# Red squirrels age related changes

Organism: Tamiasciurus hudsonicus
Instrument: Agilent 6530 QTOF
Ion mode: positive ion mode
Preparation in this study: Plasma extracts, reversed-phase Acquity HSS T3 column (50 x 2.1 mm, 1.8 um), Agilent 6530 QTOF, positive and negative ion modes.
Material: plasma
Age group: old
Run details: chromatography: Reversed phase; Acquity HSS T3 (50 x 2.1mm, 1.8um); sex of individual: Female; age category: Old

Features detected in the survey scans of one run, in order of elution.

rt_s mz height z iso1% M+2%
1406 507.867 5.4e3 - - -
1406 842.591 4.4e3 1 55 -
1406 726.913 3.8e3 - - -
1406 703.537 3.7e3 1 45 -
1406 545.381 2.9e3 - - -
1407 488.332 1.1e4 2 58 -
1407 690.472 5.6e3 2 72 -
1407 583.397 4.8e3 1 42 -
1407 864.579 4.5e3 - - -
1407 485.853 3.8e3 - - -
1407 499.366 3.0e3 - - -
1407 953.672 3.0e3 1 58 -
1407 609.432 2.8e3 - - -
1407 687.989 2.6e3 1 44 -
1407 419.317 1.4e4 1 31 -
1407 466.820 5.2e3 - - -
1407 820.553 4.0e3 - - -
1407 864.573 3.8e3 - - -
1407 859.597 3.7e3 - - -
1407 463.843 3.6e3 - - -
1407 909.655 3.3e3 - - -
1407 546.366 3.3e3 - - -
1407 879.741 2.9e3 - - -
1407 866.602 2.9e3 1 53 38
1407 489.344 2.6e3 - - -
1407 513.359 2.6e3 - - -
1408 464.373 8.0e3 1 46 -
1408 444.307 6.7e3 2 62 -
1408 97.969 2.9e3 - - -
1408 860.618 2.7e3 1 52 -
1409 571.397 7.2e3 - - -
1409 821.590 5.2e3 1 82 37
1409 540.820 4.9e3 1 28 -
1409 661.528 4.6e3 1 49 -
1409 778.572 2.8e3 - - -
1410 421.330 1.7e4 - - -
1410 733.545 5.6e3 1 63 -
1410 798.563 5.6e3 1 54 -
1410 742.508 4.1e3 - - -
1410 691.531 4.1e3 1 39 -
1410 369.351 3.5e3 - - -
1410 316.252 1.6e4 2 47 -
1410 594.450 7.5e3 1 41 -
1410 319.260 5.4e3 - - -
1410 817.592 3.7e3 - - -
1410 690.515 2.7e3 - - -
1411 718.505 7.6e3 - - -
1411 719.499 6.6e3 - - -
1411 689.521 5.4e3 - - -
1411 519.373 3.6e3 - - -
1411 844.584 3.2e3 2 54 -
1411 741.511 2.8e3 2 51 -
1411 501.363 2.6e3 - - -
1411 740.491 2.6e3 - - -
1411 645.491 5.2e3 1 47 -
1411 536.402 3.8e3 - - -
1412 601.475 5.5e3 - - -
1412 503.376 5.0e3 - - -
1412 369.277 4.5e3 - - -
1412 347.294 3.4e3 - - -
1412 110.009 3.1e3 - - -
1412 185.988 4.4e3 - - -
1412 719.991 3.4e3 - - -
1412 818.590 2.9e3 - - -
1413 517.354 5.7e3 1 40 -
1413 557.437 5.5e3 1 43 -
1413 948.731 3.0e3 - - -
1413 513.411 6.6e3 - - -
1414 569.387 9.4e3 1 33 18
1414 469.384 5.2e3 - - -
1414 597.410 3.1e3 1 42 -
1414 585.380 1.4e4 1 32 14
1414 425.356 4.3e3 - - -
1414 188.979 3.5e3 - - -
1414 381.334 3.2e3 - - -
1414 931.770 3.0e3 - - -
1414 608.461 2.8e3 - - -
1414 880.741 2.6e3 - - -
1415 141.959 1.7e4 - - -
1415 736.536 3.5e3 - - -
1415 672.574 3.4e3 - - -
1415 483.351 2.9e3 - - -
1415 420.773 2.9e3 - - -
1416 455.316 9.1e3 1 33 -
1416 479.376 4.0e3 - - -
1416 681.463 2.8e3 - - -
1416 187.983 2.8e3 - - -
1416 802.595 9.5e3 1 53 27
1416 167.010 6.0e3 - - -
1416 508.435 4.5e3 1 38 -
1416 917.690 3.9e3 1 66 -
1416 903.676 3.3e3 - - -
1416 135.926 3.1e3 - - -
1417 271.680 1.2e4 2 34 -
1417 565.305 6.5e3 1 35 -
1417 707.567 6.1e3 1 49 -
1417 717.553 5.6e3 1 61 -
1417 251.167 5.1e3 2 34 -
1417 723.504 4.4e3 1 59 -
1417 494.419 4.2e3 - - -
1417 482.352 4.1e3 - - -
1417 548.334 3.5e3 - - -
1417 464.379 3.3e3 - - -
1417 558.301 3.2e3 - - -
1417 433.333 3.0e3 - - -
1417 563.304 2.9e3 - - -
1417 824.575 7.0e3 1 56 -
1417 756.559 6.0e3 1 47 29
1417 477.391 2.8e3 - - -
1417 734.573 2.7e3 - - -
1417 739.539 2.6e3 1 58 -
1418 173.961 9.3e3 - - -
1418 174.958 7.8e3 - - -
1418 826.588 3.3e3 - - -
1418 729.554 3.2e3 - - -
1418 595.419 2.9e3 - - -
1418 159.982 7.3e3 - - -
1418 463.378 7.2e3 - - -
1418 467.352 4.4e3 - - -
1418 147.953 3.9e3 - - -
1418 774.566 3.1e3 - - -
1419 425.341 1.4e4 1 30 -
1419 385.346 6.7e3 1 34 -
1419 98.962 3.9e3 - - -
1419 524.372 2.7e3 1 39 -
1419 567.371 1.7e4 1 38 -
1419 555.404 5.2e3 - - -
1419 340.358 4.5e3 - - -
1419 362.339 3.6e3 - - -
1420 435.345 1.1e4 1 28 -
1420 796.549 3.9e3 1 54 -
1420 864.568 2.7e3 - - -
1420 357.250 1.7e4 2 45 -
1420 705.554 1.0e4 1 43 -
1420 727.537 5.9e3 1 56 -
1420 748.544 5.4e3 - - -
1420 770.523 4.1e3 1 57 -
1420 386.751 3.8e3 2 53 -
1420 372.254 3.0e3 2 49 -
1420 864.577 2.7e3 1 58 45
1421 749.536 3.6e3 - - -
1421 366.236 2.8e3 - - -
1421 551.377 7.3e3 1 36 -
1421 129.978 3.4e3 - - -
1421 122.977 3.0e3 - - -
1422 142.990 8.1e3 - - -
1422 800.579 6.9e3 1 50 -
1422 214.988 3.8e3 1 24 -
1422 453.337 3.6e3 - - -
1422 101.965 8.1e3 - - -
1422 116.986 7.2e3 - - -
1422 126.986 4.8e3 - - -
1422 566.418 3.3e3 - - -
1422 615.399 2.7e3 - - -
1423 127.957 1.2e4 - - -
1423 517.388 9.0e3 - - -
1423 176.953 5.3e3 - - -
1423 550.417 4.2e3 - - -
1423 578.449 3.7e3 - - -
1423 533.386 3.6e3 - - -
1423 144.971 3.2e3 - - -
1423 630.448 1.3e4 1 37 13
1423 671.569 6.2e3 - - -
1423 388.355 4.4e3 - - -
1423 608.997 3.4e3 - - -
1423 366.372 3.3e3 - - -
1424 182.970 8.4e3 - - -
1424 437.359 5.3e3 - - -
1424 323.711 4.7e3 2 47 -
1424 205.988 3.9e3 1 23 -
1424 185.108 3.3e3 - - -
1424 167.069 2.7e3 - - -
1424 562.450 2.7e3 1 53 -
1424 473.362 2.7e3 1 42 -
1424 740.564 1.1e4 1 50 -
1424 718.583 3.4e3 1 72 -
1424 627.398 3.2e3 - - -
1424 64.016 2.9e3 - - -
1424 290.928 2.7e3 - - -
1424 581.444 2.6e3 - - -
1426 379.244 1.3e4 2 50 -
1426 720.526 8.6e3 - - -
1426 750.547 8.5e3 1 48 21
1426 846.561 4.5e3 1 69 -
1426 820.548 4.2e3 1 55 -
1426 791.533 4.0e3 1 74 -
1426 721.030 3.3e3 - - -
1426 375.745 2.9e3 2 65 -
1426 378.246 4.9e3 - - -
1426 785.521 3.7e3 - - -
1426 634.476 3.1e3 1 50 -
1427 971.737 1.6e4 1 62 29
1427 800.547 1.6e4 1 54 23
1427 492.408 1.0e4 1 40 -
1427 475.380 7.8e3 - - -
1427 520.440 7.6e3 1 35 -
1427 636.452 5.3e3 1 45 22
1427 138.972 4.8e3 - - -
1427 825.579 3.0e3 - - -
1427 826.592 3.0e3 1 63 -
